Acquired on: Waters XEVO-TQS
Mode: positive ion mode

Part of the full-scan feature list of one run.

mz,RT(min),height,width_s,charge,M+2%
518.133,8.88,9.4e6,66,-,-
578.682,8.88,9.3e6,130,-,-
584.379,8.88,8.9e6,101,-,-
120.982,8.88,7.4e6,57,-,-
578.106,8.93,2.2e7,291,-,-
150.296,8.93,1.8e7,114,-,-
710.021,8.93,1.8e7,481,-,-
578.426,8.93,1.6e7,301,-,-
754.056,8.93,1.3e7,253,-,-
753.672,8.93,1.2e7,294,-,-
562.233,8.93,9.5e6,152,-,-
579.130,8.93,8.2e6,51,-,-
564.089,8.93,7.6e6,63,-,-
623.230,8.93,7.5e6,47,-,-
622.014,8.98,2.1e7,282,-,-
621.950,8.98,2.1e7,332,-,-
577.722,8.98,2.1e7,304,-,-
798.156,8.98,1.3e7,294,-,-
445.616,8.98,1.2e7,297,-,-
621.502,8.98,1.2e7,310,-,-
446.384,8.98,9.3e6,123,-,-
750.536,8.98,7.6e6,32,-,-
607.869,8.98,7.3e6,54,-,-
564.153,8.98,7.0e6,16,-,-
709.509,9.04,9.9e6,234,-,-
754.504,9.04,9.5e6,149,-,-
683.651,9.30,5.2e7,184,-,-
683.843,9.30,5.2e7,174,-,-
683.907,9.30,4.9e7,187,-,-
683.715,9.30,4.8e7,193,-,-
683.523,9.30,4.7e7,190,-,-
683.587,9.30,4.5e7,187,-,-
683.459,9.30,4.4e7,174,-,-
684.035,9.30,4.3e7,199,-,-
684.099,9.30,4.1e7,187,-,-
684.227,9.30,4.1e7,196,-,-
684.163,9.30,3.9e7,190,-,-
684.355,9.30,3.8e7,190,-,-
684.291,9.30,3.7e7,171,-,-
684.419,9.30,3.4e7,190,-,-
684.931,9.30,3.3e7,174,-,-
684.803,9.30,3.3e7,193,-,-
685.379,9.30,3.2e7,28,-,-
685.059,9.30,3.1e7,184,-,-
685.315,9.30,3.0e7,177,-,-
685.891,9.30,2.9e7,25,-,-
685.635,9.30,2.9e7,180,-,-
685.251,9.30,2.8e7,196,-,-
685.571,9.30,2.8e7,193,-,-
683.267,9.30,2.8e7,196,-,-
685.187,9.30,2.7e7,202,-,-
685.443,9.30,2.7e7,190,-,-
685.827,9.30,2.5e7,196,-,-
686.211,9.30,2.0e7,209,-,-
683.203,9.30,1.8e7,187,-,-
686.275,9.30,1.7e7,228,-,-
686.403,9.30,1.6e7,16,-,-
686.467,9.30,1.5e7,57,-,-
686.339,9.30,1.5e7,326,-,-
686.659,9.30,1.4e7,16,-,-
686.531,9.30,1.3e7,38,-,-
757.577,9.35,7.5e7,19,-,-
758.025,9.35,6.9e7,19,-,-
758.473,9.35,6.1e7,22,-,-
758.729,9.35,5.9e7,22,-,-
759.689,9.35,5.7e7,19,-,-
758.921,9.35,5.6e7,19,-,-
758.665,9.35,5.6e7,22,-,-
759.177,9.35,5.3e7,19,-,-
759.817,9.35,5.2e7,19,-,-
757.321,9.35,5.2e7,19,-,-
759.113,9.35,5.0e7,19,-,-
759.433,9.35,5.0e7,19,-,-
759.753,9.35,4.8e7,19,-,-
759.881,9.35,4.7e7,19,-,-
757.257,9.35,4.5e7,19,-,-
760.265,9.35,3.9e7,22,-,-
760.073,9.35,3.7e7,22,-,-
760.201,9.35,3.6e7,22,-,-
760.585,9.35,2.8e7,19,-,-
760.905,9.35,2.3e7,22,-,-
757.129,9.35,1.7e7,16,-,-
761.417,9.35,1.6e7,13,-,-
798.732,9.35,1.2e7,25,-,-
757.705,9.41,7.8e7,19,-,-
757.961,9.41,7.6e7,19,-,-
757.641,9.41,7.5e7,19,-,-
757.833,9.41,7.5e7,19,-,-
757.769,9.41,7.5e7,19,-,-
757.897,9.41,7.4e7,19,-,-
758.153,9.41,7.1e7,19,-,-
758.089,9.41,7.0e7,19,-,-
757.513,9.41,6.8e7,19,-,-
758.217,9.41,6.5e7,19,-,-
758.345,9.41,6.4e7,19,-,-
757.449,9.41,6.4e7,19,-,-
758.793,9.41,6.3e7,19,-,-
758.281,9.41,6.2e7,19,-,-
758.601,9.41,6.2e7,19,-,-
758.537,9.41,6.1e7,19,-,-
